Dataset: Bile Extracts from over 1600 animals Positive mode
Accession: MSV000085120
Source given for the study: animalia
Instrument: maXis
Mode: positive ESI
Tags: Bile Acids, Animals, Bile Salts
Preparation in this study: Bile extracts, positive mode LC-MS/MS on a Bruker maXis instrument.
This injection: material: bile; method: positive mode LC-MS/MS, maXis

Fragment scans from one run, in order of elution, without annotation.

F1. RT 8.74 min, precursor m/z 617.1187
pk 158.969 2, pk 200.954 3, pk 216.929 2
pk 223.064 1, pk 224.058 2, pk 299.060 3
pk 300.062 4, pk 301.056 4, pk 357.062 1
pk 617.115 100

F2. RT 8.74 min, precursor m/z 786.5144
pk 148.007 42, pk 164.010 22, pk 184.075 100
pk 486.220 13, pk 486.269 42, pk 487.274 12
pk 488.271 18, pk 504.283 11, pk 645.493 13
pk 661.527 18

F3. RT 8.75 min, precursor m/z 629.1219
pk 200.955 6, pk 226.946 13, pk 243.947 5
pk 286.012 7, pk 289.908 6, pk 299.059 5
pk 300.062 5, pk 627.151 12, pk 627.481 6
pk 629.120 100

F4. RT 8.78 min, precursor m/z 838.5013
pk 184.080 13, pk 226.953 22, pk 430.916 9
pk 498.898 11, pk 510.262 100, pk 511.257 33
pk 512.267 9, pk 653.599 9, pk 776.591 12
pk 838.497 78

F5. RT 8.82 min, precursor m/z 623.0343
pk 158.969 22, pk 413.977 17, pk 455.984 19
pk 475.997 17, pk 477.988 39, pk 539.945 16
pk 540.006 100, pk 541.003 27, pk 558.014 33
pk 623.033 89

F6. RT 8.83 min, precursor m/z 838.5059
pk 146.984 10, pk 184.074 14, pk 226.955 39
pk 498.896 8, pk 510.262 100, pk 511.264 13
pk 769.585 9, pk 776.597 12, pk 836.605 9
pk 838.506 55

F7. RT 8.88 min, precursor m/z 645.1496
pk 226.947 4, pk 244.842 3, pk 617.123 17
pk 618.110 5, pk 619.120 4, pk 620.114 3
pk 642.117 3, pk 643.134 4, pk 643.178 3
pk 645.150 100

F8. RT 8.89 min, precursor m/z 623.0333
pk 289.935 18, pk 331.952 19, pk 393.972 23
pk 413.982 18, pk 455.979 21, pk 475.993 43
pk 477.990 49, pk 540.005 99, pk 558.018 41
pk 623.032 100

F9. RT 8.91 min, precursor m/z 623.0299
pk 393.977 21, pk 413.981 23, pk 415.973 17
pk 455.987 23, pk 475.996 18, pk 477.988 36
pk 540.008 100, pk 558.002 18, pk 558.024 18
pk 623.035 76

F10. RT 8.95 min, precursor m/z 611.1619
pk 135.009 3, pk 148.013 1, pk 200.955 10
pk 201.961 2, pk 226.951 3, pk 269.183 1
pk 299.819 1, pk 320.862 1, pk 609.131 4
pk 611.163 100

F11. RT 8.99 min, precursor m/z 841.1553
pk 200.951 14, pk 226.951 33, pk 294.940 9
pk 362.930 12, pk 510.261 37, pk 511.257 15
pk 838.465 16, pk 838.515 19, pk 839.520 10
pk 841.159 100

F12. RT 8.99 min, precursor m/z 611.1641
pk 135.013 10, pk 158.970 8, pk 184.892 7
pk 200.922 8, pk 200.955 39, pk 216.923 6
pk 226.952 7, pk 270.949 13, pk 336.927 10
pk 611.166 100

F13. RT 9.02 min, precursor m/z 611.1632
pk 134.991 8, pk 158.962 11, pk 200.954 69
pk 216.925 13, pk 226.943 12, pk 270.969 7
pk 283.274 6, pk 609.140 11, pk 609.186 8
pk 611.159 100

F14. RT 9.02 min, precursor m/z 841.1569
pk 158.976 17, pk 200.954 15, pk 226.955 61
pk 430.923 12, pk 510.264 45, pk 511.267 13
pk 838.502 22, pk 839.444 12, pk 839.520 22
pk 841.159 100

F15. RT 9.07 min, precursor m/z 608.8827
pk 135.010 10, pk 158.970 8, pk 184.890 8
pk 200.956 100, pk 202.960 8, pk 226.955 14
pk 252.881 8, pk 270.974 8, pk 336.935 22
pk 606.198 10

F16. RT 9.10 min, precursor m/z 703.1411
pk 158.969 2, pk 225.044 1, pk 226.915 1
pk 226.953 8, pk 227.961 1, pk 299.059 1
pk 301.060 1, pk 355.064 1, pk 359.023 1
pk 703.139 100

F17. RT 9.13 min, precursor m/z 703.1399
pk 158.969 8, pk 200.948 2, pk 225.044 1
pk 226.878 1, pk 226.955 21, pk 228.959 2
pk 299.065 1, pk 360.963 1, pk 701.170 1
pk 703.139 100

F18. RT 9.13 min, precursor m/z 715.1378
pk 111.114 8, pk 121.108 8, pk 184.082 8
pk 200.960 9, pk 216.933 13, pk 226.954 14
pk 573.436 17, pk 573.489 15, pk 574.500 9
pk 715.139 100

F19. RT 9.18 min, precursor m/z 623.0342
pk 226.952 35, pk 331.962 22, pk 393.957 25
pk 415.964 22, pk 475.989 17, pk 477.991 58
pk 540.004 68, pk 541.012 17, pk 558.027 38
pk 623.032 100

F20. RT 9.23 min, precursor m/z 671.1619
pk 135.010 4, pk 200.944 3, pk 225.053 3
pk 226.951 4, pk 226.977 3, pk 285.009 3
pk 301.074 2, pk 356.072 3, pk 669.213 3
pk 671.165 100

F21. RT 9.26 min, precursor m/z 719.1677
pk 184.070 4, pk 226.953 7, pk 497.250 3
pk 498.272 3, pk 691.136 5, pk 692.137 5
pk 693.150 3, pk 717.125 3, pk 717.170 3
pk 719.169 100

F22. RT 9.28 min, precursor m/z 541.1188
pk 167.060 1, pk 200.954 4, pk 299.061 1
pk 300.063 1, pk 301.057 1, pk 541.118 100

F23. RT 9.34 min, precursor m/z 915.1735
pk 158.968 18, pk 200.953 27, pk 216.926 15
pk 226.955 18, pk 243.943 12, pk 336.924 16
pk 352.896 10, pk 362.926 13, pk 430.915 14
pk 915.177 100

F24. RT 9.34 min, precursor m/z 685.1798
pk 200.952 6, pk 216.924 8, pk 218.921 5
pk 223.075 4, pk 226.955 14, pk 301.029 3
pk 355.078 3, pk 560.516 5, pk 683.170 8
pk 685.185 100

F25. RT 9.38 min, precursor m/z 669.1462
pk 135.008 9, pk 158.969 28, pk 162.056 5
pk 200.951 24, pk 216.920 9, pk 226.953 50
pk 264.272 5, pk 311.306 8, pk 629.379 7
pk 669.149 100

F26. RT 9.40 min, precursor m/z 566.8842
pk 158.968 90, pk 160.974 6, pk 198.027 5
pk 226.951 100, pk 264.266 12, pk 283.263 6
pk 284.297 6, pk 295.924 6, pk 362.912 5
pk 564.637 7

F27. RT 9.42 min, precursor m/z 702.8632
pk 107.971 5, pk 158.966 27, pk 162.050 5
pk 200.951 7, pk 226.872 8, pk 226.954 100
pk 228.959 6, pk 294.938 6, pk 362.909 6
pk 701.197 6

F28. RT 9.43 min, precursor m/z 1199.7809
pk 224.885 3, pk 226.945 5, pk 420.884 3
pk 430.918 4, pk 566.893 3, pk 896.526 3
pk 1197.727 5, pk 1197.796 3, pk 1199.780 100

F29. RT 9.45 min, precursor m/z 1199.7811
pk 226.948 5, pk 362.928 2, pk 563.225 4
pk 624.851 2, pk 670.913 2, pk 676.358 2
pk 685.443 2, pk 899.641 2, pk 1197.725 2
pk 1199.782 100

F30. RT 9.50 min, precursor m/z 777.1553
pk 200.958 5, pk 225.062 1, pk 226.947 3
pk 299.062 3, pk 300.066 2, pk 355.066 2
pk 356.067 1, pk 357.048 2, pk 357.082 2
pk 777.157 100

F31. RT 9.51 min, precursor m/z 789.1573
pk 184.080 9, pk 216.926 10, pk 226.947 15
pk 268.994 7, pk 299.061 7, pk 343.026 13
pk 417.048 8, pk 491.063 7, pk 787.135 27
pk 789.157 100

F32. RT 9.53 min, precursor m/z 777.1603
pk 200.956 5, pk 216.920 2, pk 223.052 2
pk 299.055 2, pk 355.074 2, pk 356.070 2
pk 357.070 2, pk 639.502 4, pk 640.516 3
pk 777.159 100

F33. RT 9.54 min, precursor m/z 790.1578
pk 184.074 8, pk 216.925 16, pk 226.947 43
pk 343.025 17, pk 362.926 7, pk 510.249 8
pk 566.088 8, pk 787.133 23, pk 788.142 14
pk 790.154 100

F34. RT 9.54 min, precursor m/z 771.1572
pk 158.969 7, pk 226.952 30, pk 299.062 15
pk 355.073 8, pk 362.930 8, pk 767.158 74
pk 768.031 6, pk 768.158 100, pk 769.157 72
pk 771.161 15

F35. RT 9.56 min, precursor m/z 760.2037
pk 158.968 23, pk 216.922 23, pk 223.066 95
pk 225.048 36, pk 226.953 65, pk 299.061 72
pk 300.059 21, pk 355.067 100, pk 356.071 26
pk 371.103 25

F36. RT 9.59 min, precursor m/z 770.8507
pk 158.968 12, pk 226.952 85, pk 294.931 18
pk 299.060 8, pk 362.926 37, pk 430.914 26
pk 639.490 7, pk 767.151 72, pk 768.160 100
pk 769.153 63

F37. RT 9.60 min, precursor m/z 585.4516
pk 158.973 13, pk 162.063 6, pk 175.042 7
pk 185.898 6, pk 216.926 8, pk 226.954 12
pk 243.947 7, pk 244.971 6, pk 529.360 11
pk 585.449 100

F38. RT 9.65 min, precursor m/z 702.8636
pk 158.969 12, pk 200.952 3, pk 216.923 4
pk 226.954 100, pk 227.952 5, pk 294.935 4
pk 362.928 11, pk 430.920 4, pk 639.502 4
pk 700.206 4

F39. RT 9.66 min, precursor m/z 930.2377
pk 158.971 14, pk 200.958 9, pk 216.925 20
pk 226.927 6, pk 226.955 36, pk 270.980 6
pk 294.943 8, pk 352.904 6, pk 420.882 7
pk 930.234 100

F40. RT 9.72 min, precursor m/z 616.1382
pk 167.058 5, pk 239.097 8, pk 241.094 7
pk 287.005 5, pk 300.059 5, pk 301.060 6
pk 357.065 8, pk 358.065 10, pk 359.064 6
pk 616.139 100

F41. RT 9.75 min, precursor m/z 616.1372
pk 240.097 5, pk 241.092 9, pk 286.010 6
pk 287.004 5, pk 300.063 6, pk 301.057 6
pk 356.071 7, pk 357.063 11, pk 359.071 7
pk 616.139 100

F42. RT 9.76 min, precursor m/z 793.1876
pk 135.010 9, pk 158.967 27, pk 200.953 20
pk 216.923 26, pk 226.954 50, pk 270.977 9
pk 789.158 7, pk 791.151 7, pk 791.202 7
pk 793.180 100

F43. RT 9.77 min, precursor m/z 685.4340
pk 685.435 100

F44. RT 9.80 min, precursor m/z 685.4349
pk 685.435 100

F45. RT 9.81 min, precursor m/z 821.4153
pk 158.968 10, pk 216.917 4, pk 226.953 9
pk 638.593 2, pk 685.210 3, pk 685.435 100
pk 686.238 2, pk 686.435 45, pk 687.427 11
pk 703.461 3

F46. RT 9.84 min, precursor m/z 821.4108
pk 158.195 5, pk 158.967 25, pk 226.954 25
pk 615.429 6, pk 616.523 5, pk 685.436 100
pk 686.428 36, pk 687.406 4, pk 687.442 9
pk 688.446 5

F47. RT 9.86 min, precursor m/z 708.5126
pk 200.956 57, pk 495.265 49, pk 551.324 56
pk 552.330 27, pk 607.387 37, pk 608.384 23
pk 641.473 64, pk 641.511 100, pk 642.498 34
pk 663.436 24

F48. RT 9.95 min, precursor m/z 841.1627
pk 158.968 20, pk 200.951 5, pk 226.953 100
pk 227.944 5, pk 294.933 18, pk 362.925 19
pk 430.907 26, pk 498.851 6, pk 839.020 5
pk 839.174 74

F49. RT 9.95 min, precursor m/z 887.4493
pk 158.971 31, pk 216.923 16, pk 218.922 12
pk 226.952 100, pk 352.888 8, pk 406.942 7
pk 412.822 8, pk 447.867 8, pk 685.401 9
pk 884.750 13

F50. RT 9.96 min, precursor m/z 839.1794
pk 107.974 4, pk 158.967 14, pk 226.952 80
pk 294.941 6, pk 355.070 7, pk 359.026 6
pk 360.023 4, pk 362.927 15, pk 430.910 6
pk 839.176 100

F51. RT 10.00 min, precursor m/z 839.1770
pk 223.066 1, pk 226.954 9, pk 299.059 2
pk 301.059 2, pk 355.070 3, pk 356.070 2
pk 357.075 2, pk 362.928 3, pk 430.910 1
pk 839.176 100

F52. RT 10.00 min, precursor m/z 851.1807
pk 158.968 4, pk 226.933 3, pk 226.956 8
pk 299.015 2, pk 299.038 3, pk 299.069 5
pk 355.069 3, pk 356.065 3, pk 357.074 4
pk 851.178 100

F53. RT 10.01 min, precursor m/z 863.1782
pk 158.968 17, pk 226.953 25, pk 417.040 12
pk 418.048 12, pk 467.050 10, pk 467.103 24
pk 468.100 14, pk 491.058 13, pk 861.151 22
pk 863.175 100

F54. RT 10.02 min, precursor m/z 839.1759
pk 223.066 2, pk 226.954 6, pk 285.012 2
pk 299.065 2, pk 355.068 2, pk 356.069 3
pk 357.068 2, pk 362.925 1, pk 430.910 2
pk 839.177 100

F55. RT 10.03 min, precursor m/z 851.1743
pk 158.964 3, pk 216.922 4, pk 226.899 3
pk 226.954 11, pk 299.061 8, pk 355.032 3
pk 355.063 6, pk 357.071 3, pk 784.487 4
pk 851.181 100

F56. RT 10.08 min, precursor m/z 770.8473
pk 158.968 14, pk 216.922 3, pk 226.953 100
pk 227.952 4, pk 228.957 3, pk 294.933 12
pk 296.981 2, pk 362.921 7, pk 430.915 8
pk 432.903 3

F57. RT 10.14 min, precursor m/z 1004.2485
pk 158.970 16, pk 226.951 28, pk 263.046 4
pk 356.058 6, pk 362.927 21, pk 371.092 5
pk 373.090 5, pk 430.931 10, pk 498.907 8
pk 1004.262 100

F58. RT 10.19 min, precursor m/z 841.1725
pk 158.968 20, pk 200.952 10, pk 226.951 100
pk 227.955 5, pk 294.944 12, pk 362.928 26
pk 430.912 19, pk 498.897 4, pk 839.161 48
pk 841.177 51

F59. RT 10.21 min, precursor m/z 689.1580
pk 167.059 4, pk 225.040 3, pk 239.098 6
pk 355.069 3, pk 357.065 3, pk 359.025 5
pk 360.027 5, pk 361.025 8, pk 431.081 4
pk 689.157 100

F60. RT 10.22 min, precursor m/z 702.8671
pk 158.970 25, pk 226.881 3, pk 226.953 100
pk 227.958 5, pk 228.965 3, pk 294.940 4
pk 360.956 2, pk 362.929 8, pk 430.900 2
pk 701.158 26

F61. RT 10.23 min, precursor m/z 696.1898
pk 158.966 7, pk 218.922 10, pk 225.043 7
pk 226.955 14, pk 239.100 8, pk 359.033 12
pk 692.152 9, pk 693.045 8, pk 693.159 100
pk 694.152 50

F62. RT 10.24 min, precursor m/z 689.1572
pk 167.059 3, pk 225.047 3, pk 239.096 4
pk 241.096 2, pk 357.065 2, pk 359.028 5
pk 360.027 3, pk 361.024 6, pk 431.085 2
pk 689.158 100

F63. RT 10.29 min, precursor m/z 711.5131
pk 158.964 12, pk 167.064 8, pk 200.951 18
pk 216.922 13, pk 226.954 20, pk 239.097 8
pk 327.226 7, pk 643.527 100, pk 644.531 44
pk 645.539 10

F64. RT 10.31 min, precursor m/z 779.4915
pk 158.948 7, pk 158.968 7, pk 200.959 11
pk 226.955 40, pk 270.983 12, pk 404.916 8
pk 643.426 18, pk 643.524 100, pk 644.523 34
pk 645.523 16

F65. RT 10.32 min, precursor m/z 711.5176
pk 158.967 12, pk 200.958 23, pk 216.922 8
pk 226.956 8, pk 270.981 7, pk 300.064 6
pk 643.423 15, pk 643.529 100, pk 644.527 56
pk 645.538 14

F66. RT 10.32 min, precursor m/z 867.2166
pk 200.954 6, pk 226.955 35, pk 243.945 6
pk 256.972 6, pk 294.947 7, pk 302.056 5
pk 362.882 5, pk 362.921 5, pk 865.186 5
pk 867.210 100

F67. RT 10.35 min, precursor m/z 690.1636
pk 167.055 8, pk 216.926 8, pk 226.953 25
pk 227.045 9, pk 357.077 13, pk 359.057 8
pk 361.029 18, pk 363.025 7, pk 431.085 7
pk 690.161 100

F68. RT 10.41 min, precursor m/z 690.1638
pk 158.974 11, pk 167.060 12, pk 216.923 21
pk 226.929 9, pk 226.957 26, pk 239.098 11
pk 240.100 10, pk 361.016 9, pk 362.033 11
pk 690.167 100

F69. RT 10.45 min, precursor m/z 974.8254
pk 158.969 23, pk 216.924 17, pk 226.914 16
pk 226.952 100, pk 294.940 20, pk 362.900 25
pk 362.931 27, pk 430.917 45, pk 498.908 12
pk 566.890 9

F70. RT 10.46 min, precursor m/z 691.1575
pk 158.969 15, pk 200.957 11, pk 216.925 24
pk 218.930 5, pk 226.954 52, pk 294.936 8
pk 361.027 6, pk 689.086 20, pk 689.160 100
pk 691.153 54

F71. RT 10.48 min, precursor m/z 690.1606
pk 158.968 25, pk 216.927 32, pk 226.954 83
pk 239.097 26, pk 241.094 15, pk 360.026 21
pk 361.025 19, pk 362.015 21, pk 686.447 16
pk 690.155 100

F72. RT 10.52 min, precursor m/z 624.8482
pk 158.969 16, pk 200.951 10, pk 216.923 14
pk 226.954 46, pk 294.936 6, pk 331.954 6
pk 393.963 6, pk 539.997 11, pk 622.029 100
pk 623.032 24

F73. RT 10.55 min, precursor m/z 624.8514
pk 158.968 18, pk 216.926 29, pk 226.954 48
pk 477.990 9, pk 539.987 12, pk 540.021 15
pk 558.012 7, pk 621.921 7, pk 622.033 100
pk 623.026 30

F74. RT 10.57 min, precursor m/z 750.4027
pk 158.967 5, pk 226.957 16, pk 679.597 6
pk 709.161 5, pk 709.235 5, pk 709.380 100
pk 710.383 47, pk 711.375 41, pk 712.383 16
pk 750.406 5

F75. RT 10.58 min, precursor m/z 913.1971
pk 158.968 10, pk 200.962 7, pk 226.956 40
pk 284.995 5, pk 294.946 5, pk 299.053 9
pk 300.064 5, pk 356.055 5, pk 361.036 6
pk 913.191 100

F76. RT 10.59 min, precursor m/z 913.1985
pk 223.065 4, pk 226.950 11, pk 294.944 3
pk 299.049 5, pk 336.933 3, pk 355.072 5
pk 356.069 4, pk 359.026 3, pk 909.782 3
pk 913.197 100

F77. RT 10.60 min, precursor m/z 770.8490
pk 158.966 16, pk 226.893 2, pk 226.952 100
pk 227.953 3, pk 294.932 9, pk 298.021 2
pk 362.924 12, pk 430.922 6, pk 498.919 2
pk 565.979 2

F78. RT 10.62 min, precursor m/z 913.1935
pk 158.970 2, pk 225.053 2, pk 226.953 4
pk 299.061 2, pk 300.063 2, pk 355.069 4
pk 356.060 2, pk 357.067 3, pk 359.031 2
pk 913.195 100

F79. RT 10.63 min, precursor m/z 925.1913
pk 158.970 9, pk 216.923 10, pk 226.954 57
pk 243.941 7, pk 299.059 9, pk 379.920 7
pk 430.913 10, pk 447.896 8, pk 721.581 7
pk 925.197 100

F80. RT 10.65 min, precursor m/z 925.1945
pk 158.971 15, pk 216.923 13, pk 226.954 45
pk 243.945 9, pk 311.928 10, pk 357.059 9
pk 362.927 19, pk 430.905 10, pk 447.909 10
pk 925.190 100

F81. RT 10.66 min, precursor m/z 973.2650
pk 158.970 11, pk 226.955 100, pk 294.923 13
pk 294.945 11, pk 362.923 45, pk 430.910 34
pk 498.842 6, pk 498.893 16, pk 566.887 13
pk 634.877 7

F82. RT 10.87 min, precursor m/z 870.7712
pk 158.946 9, pk 158.970 9, pk 200.945 8
pk 218.240 6, pk 226.899 15, pk 226.955 100
pk 294.925 10, pk 320.875 8, pk 362.921 28
pk 430.918 21

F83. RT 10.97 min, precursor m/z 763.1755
pk 167.057 5, pk 226.952 4, pk 239.094 6
pk 299.062 12, pk 300.062 7, pk 301.060 6
pk 359.026 8, pk 360.030 4, pk 361.026 4
pk 763.176 100

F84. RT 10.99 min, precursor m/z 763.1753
pk 167.058 3, pk 225.044 2, pk 239.096 3
pk 299.061 5, pk 300.060 4, pk 301.059 3
pk 359.026 3, pk 360.027 2, pk 361.023 2
pk 763.175 100

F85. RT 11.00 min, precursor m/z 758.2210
pk 167.058 46, pk 225.042 22, pk 239.095 39
pk 299.061 100, pk 300.059 23, pk 301.057 17
pk 355.066 22, pk 359.025 49, pk 360.028 19
pk 415.036 23

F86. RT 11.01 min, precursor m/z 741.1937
pk 167.060 43, pk 225.043 24, pk 239.094 38
pk 281.047 13, pk 299.061 100, pk 300.067 21
pk 301.060 16, pk 359.028 63, pk 361.018 15
pk 415.039 16

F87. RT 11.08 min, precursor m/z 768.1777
pk 158.967 11, pk 226.953 66, pk 294.939 7
pk 362.921 10, pk 430.906 7, pk 764.184 40
pk 765.176 100, pk 766.054 5, pk 766.175 71
pk 768.173 12

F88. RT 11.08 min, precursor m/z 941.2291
pk 158.969 13, pk 226.952 100, pk 270.970 8
pk 298.022 8, pk 362.930 27, pk 430.890 8
pk 498.904 19, pk 937.207 8, pk 938.231 10
pk 941.227 69

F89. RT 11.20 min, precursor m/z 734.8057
pk 158.968 36, pk 159.973 7, pk 200.951 8
pk 226.954 100, pk 243.948 8, pk 270.983 7
pk 294.934 9, pk 328.979 9, pk 362.924 19
pk 397.035 6

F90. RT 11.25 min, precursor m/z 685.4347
pk 158.969 12, pk 161.147 6, pk 218.923 9
pk 226.956 16, pk 235.011 7, pk 240.096 6
pk 319.196 10, pk 356.077 5, pk 412.993 6
pk 685.430 100

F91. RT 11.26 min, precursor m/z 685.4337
pk 106.969 7, pk 107.980 9, pk 158.951 9
pk 226.956 9, pk 239.086 7, pk 276.952 7
pk 429.093 6, pk 519.973 5, pk 529.030 5
pk 685.433 100

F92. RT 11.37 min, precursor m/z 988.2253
pk 158.972 9, pk 200.960 10, pk 226.956 66
pk 299.066 10, pk 355.067 11, pk 430.916 14
pk 447.897 14, pk 985.242 18, pk 986.224 15
pk 988.218 100

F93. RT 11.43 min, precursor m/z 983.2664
pk 223.067 39, pk 299.060 66, pk 300.066 32
pk 355.069 100, pk 356.073 41, pk 357.068 43
pk 359.027 51, pk 360.032 28, pk 371.099 32
pk 429.074 33

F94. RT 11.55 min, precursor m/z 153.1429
pk 125.112 18, pk 153.142 100

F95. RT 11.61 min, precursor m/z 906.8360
pk 158.969 19, pk 226.911 8, pk 226.953 100
pk 227.953 5, pk 228.959 4, pk 294.934 11
pk 362.920 31, pk 430.909 17, pk 498.906 5
pk 566.889 4

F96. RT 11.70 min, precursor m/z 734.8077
pk 135.010 9, pk 158.968 44, pk 176.068 11
pk 200.958 6, pk 226.953 100, pk 227.960 6
pk 233.079 6, pk 294.944 6, pk 362.923 10
pk 430.911 8

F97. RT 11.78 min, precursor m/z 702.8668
pk 158.969 39, pk 162.060 1, pk 226.953 100
pk 227.960 6, pk 294.938 6, pk 335.219 9
pk 336.210 1, pk 362.920 11, pk 430.901 3
pk 432.968 2

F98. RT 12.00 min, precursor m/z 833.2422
pk 167.058 36, pk 225.044 24, pk 226.955 21
pk 239.094 56, pk 299.061 72, pk 300.063 24
pk 355.069 100, pk 356.067 45, pk 357.069 25
pk 359.026 30

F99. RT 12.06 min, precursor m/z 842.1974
pk 158.968 5, pk 226.954 29, pk 294.940 5
pk 362.925 8, pk 430.913 4, pk 838.201 57
pk 839.196 100, pk 840.194 86, pk 840.514 2
pk 842.200 23

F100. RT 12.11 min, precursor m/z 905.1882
pk 158.969 10, pk 226.954 100, pk 294.929 21
pk 362.923 23, pk 430.911 22, pk 498.903 6
pk 837.198 67, pk 838.206 46, pk 839.198 46
pk 840.184 12

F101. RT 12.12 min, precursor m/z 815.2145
pk 167.059 24, pk 184.076 25, pk 200.954 86
pk 225.047 32, pk 226.954 74, pk 239.095 100
pk 299.063 91, pk 355.071 85, pk 356.076 33
pk 359.027 38

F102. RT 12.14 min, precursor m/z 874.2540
pk 158.966 28, pk 225.045 18, pk 226.953 100
pk 239.092 50, pk 299.061 49, pk 300.044 18
pk 355.068 52, pk 356.067 22, pk 357.071 19
pk 359.019 34

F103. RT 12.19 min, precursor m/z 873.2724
pk 158.969 25, pk 200.957 14, pk 226.954 100
pk 294.938 11, pk 336.922 19, pk 355.065 8
pk 362.922 17, pk 430.912 11, pk 738.449 11
pk 808.460 10

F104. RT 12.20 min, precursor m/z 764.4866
pk 120.975 8, pk 158.968 12, pk 164.013 20
pk 184.079 8, pk 226.956 29, pk 510.260 100
pk 511.264 23, pk 512.264 14, pk 621.490 10
pk 764.487 92

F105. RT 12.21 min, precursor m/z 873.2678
pk 158.968 36, pk 200.954 7, pk 226.955 100
pk 227.959 8, pk 336.932 8, pk 362.924 29
pk 430.912 27, pk 566.887 9, pk 738.478 8
pk 808.520 7

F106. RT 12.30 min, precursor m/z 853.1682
pk 158.962 8, pk 174.960 5, pk 200.957 15
pk 226.952 32, pk 306.903 6, pk 310.927 9
pk 362.934 5, pk 378.913 11, pk 784.483 6
pk 853.167 100

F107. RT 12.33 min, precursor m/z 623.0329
pk 393.968 29, pk 413.979 12, pk 455.988 20
pk 475.995 18, pk 477.996 36, pk 539.914 13
pk 540.006 100, pk 541.005 11, pk 558.016 34
pk 623.030 89

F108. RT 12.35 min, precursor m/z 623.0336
pk 393.972 30, pk 413.977 19, pk 415.974 14
pk 455.987 19, pk 475.996 19, pk 477.986 38
pk 540.005 100, pk 541.008 14, pk 558.018 30
pk 623.032 87

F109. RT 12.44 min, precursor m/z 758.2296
pk 167.059 36, pk 225.051 21, pk 239.096 33
pk 299.061 100, pk 300.066 19, pk 301.043 15
pk 355.066 18, pk 359.028 35, pk 415.035 31
pk 503.112 18

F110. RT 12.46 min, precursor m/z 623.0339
pk 393.967 23, pk 413.979 12, pk 415.977 15
pk 455.986 23, pk 475.995 18, pk 477.982 30
pk 540.009 100, pk 541.006 12, pk 558.017 26
pk 623.033 91

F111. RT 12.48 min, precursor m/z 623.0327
pk 331.955 13, pk 393.972 28, pk 413.973 18
pk 415.973 16, pk 455.988 21, pk 475.993 22
pk 477.991 41, pk 540.005 98, pk 558.017 33
pk 623.034 100

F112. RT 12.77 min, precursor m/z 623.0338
pk 393.972 28, pk 413.977 16, pk 415.973 16
pk 455.988 19, pk 475.994 27, pk 477.988 47
pk 540.007 100, pk 541.005 14, pk 558.017 36
pk 623.031 95

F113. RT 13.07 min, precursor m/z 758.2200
pk 167.058 67, pk 225.043 38, pk 239.096 51
pk 281.055 21, pk 299.063 100, pk 300.057 29
pk 356.067 23, pk 359.025 68, pk 360.030 24
pk 415.035 26

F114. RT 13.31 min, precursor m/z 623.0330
pk 331.953 12, pk 393.972 21, pk 413.978 14
pk 415.972 18, pk 455.991 18, pk 475.993 19
pk 477.990 36, pk 540.006 100, pk 558.016 29
pk 623.032 83

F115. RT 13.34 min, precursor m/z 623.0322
pk 393.972 25, pk 413.976 17, pk 415.974 13
pk 455.988 19, pk 475.993 23, pk 477.991 38
pk 540.005 100, pk 541.010 14, pk 558.018 35
pk 623.030 85

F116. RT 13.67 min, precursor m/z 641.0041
pk 342.896 36, pk 601.906 33, pk 602.022 100
pk 602.944 33

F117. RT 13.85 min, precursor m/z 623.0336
pk 393.972 28, pk 413.978 15, pk 415.972 15
pk 455.984 18, pk 475.994 24, pk 477.991 39
pk 540.007 100, pk 541.009 14, pk 558.017 32
pk 623.033 97

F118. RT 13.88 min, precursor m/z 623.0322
pk 331.952 13, pk 393.970 23, pk 413.977 19
pk 455.982 17, pk 475.993 22, pk 477.988 39
pk 540.006 100, pk 541.007 12, pk 558.016 31
pk 623.035 90
